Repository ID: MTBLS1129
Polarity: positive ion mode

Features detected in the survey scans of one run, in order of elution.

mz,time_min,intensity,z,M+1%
429.721,2.43,5.0e3,-,-
491.588,2.43,4.7e3,3,72
669.268,2.43,3.9e3,-,-
470.781,2.43,3.9e3,-,-
558.287,2.43,3.8e3,-,-
283.175,2.44,1.6e4,1,14
572.291,2.44,7.2e3,3,84
350.721,2.44,5.1e3,-,-
530.288,2.44,4.7e3,3,91
686.316,2.44,3.1e4,-,-
362.637,2.44,1.5e4,2,27
703.360,2.44,9.3e3,1,34
379.485,2.44,6.9e3,3,73
371.157,2.44,6.9e3,2,38
381.609,2.44,5.7e3,2,32
466.775,2.44,4.7e3,2,74
513.265,2.44,3.6e3,-,-
155.154,2.45,1.3e4,1,12
433.261,2.45,5.7e3,1,28
359.228,2.45,1.6e4,1,17
433.265,2.45,6.4e3,1,25
504.934,2.45,5.5e3,-,-
239.966,2.45,4.9e3,-,-
316.209,2.45,3.7e3,1,28
357.145,2.46,6.1e3,2,43
548.949,2.46,4.4e3,3,81
257.975,2.46,3.9e3,-,-
434.877,2.47,2.9e4,3,62
651.806,2.47,1.9e4,2,64
447.524,2.47,1.2e4,3,68
486.292,2.47,1.0e4,1,26
405.219,2.47,8.0e3,-,-
515.317,2.47,5.7e3,-,-
335.892,2.47,5.4e3,-,-
516.003,2.47,5.1e3,2,51
336.146,2.47,3.7e3,-,-
473.899,2.48,2.2e4,3,71
506.518,2.48,2.2e4,-,-
506.267,2.48,1.9e4,2,64
646.845,2.48,1.4e4,2,66
596.322,2.48,1.2e4,1,24
405.417,2.48,1.1e4,-,-
405.213,2.48,9.0e3,-,-
355.675,2.48,8.7e3,2,32
353.907,2.48,7.6e3,-,-
710.342,2.48,6.6e3,2,51
507.020,2.48,6.5e3,-,-
674.686,2.48,6.4e3,3,103
405.618,2.48,5.9e3,-,-
455.243,2.48,5.8e3,3,54
406.688,2.48,5.7e3,-,-
706.296,2.48,5.6e3,2,68
309.174,2.48,4.8e3,-,-
483.851,2.48,4.6e3,3,77
702.361,2.48,4.5e3,2,71
443.689,2.48,4.5e3,2,54
515.753,2.48,4.4e3,2,92
454.729,2.48,4.3e3,-,-
413.007,2.48,4.0e3,-,-
700.396,2.48,3.9e3,-,-
430.888,2.48,3.7e3,3,86
471.203,2.48,2.2e4,3,70
353.654,2.48,1.1e4,2,31
355.926,2.48,6.0e3,-,-
617.329,2.48,5.3e3,-,-
486.548,2.48,4.1e3,-,-
715.836,2.49,1.4e4,2,80
607.328,2.49,9.6e3,1,24
353.903,2.49,6.4e3,-,-
301.119,2.49,6.3e3,-,-
534.741,2.49,5.3e3,2,58
304.161,2.49,3.7e3,-,-
465.875,2.49,3.6e3,-,-
323.143,2.49,7.4e3,2,34
367.914,2.49,6.8e3,-,-
384.772,2.49,6.8e3,2,48
775.351,2.49,5.8e3,-,-
368.160,2.49,5.0e3,-,-
481.243,2.49,4.4e3,2,41
424.896,2.49,4.1e3,3,78
174.021,2.50,2.0e4,1,6
760.881,2.50,1.8e4,2,72
407.153,2.50,8.5e3,2,36
779.855,2.50,7.9e3,2,74
520.911,2.50,7.7e3,-,-
361.179,2.50,6.0e3,3,57
771.872,2.50,4.9e3,2,105
541.263,2.50,4.9e3,-,-
213.983,2.50,4.2e3,-,-
126.998,2.50,3.6e3,-,-
520.575,2.50,1.7e4,-,-
279.626,2.50,8.1e3,-,-
333.157,2.50,4.5e3,-,-
514.914,2.50,4.4e3,-,-
532.889,2.50,4.2e3,3,81
252.094,2.51,8.6e3,2,27
352.222,2.51,8.2e3,2,35
501.573,2.51,4.5e3,3,82
470.725,2.51,1.1e4,-,-
269.126,2.51,4.8e3,-,-
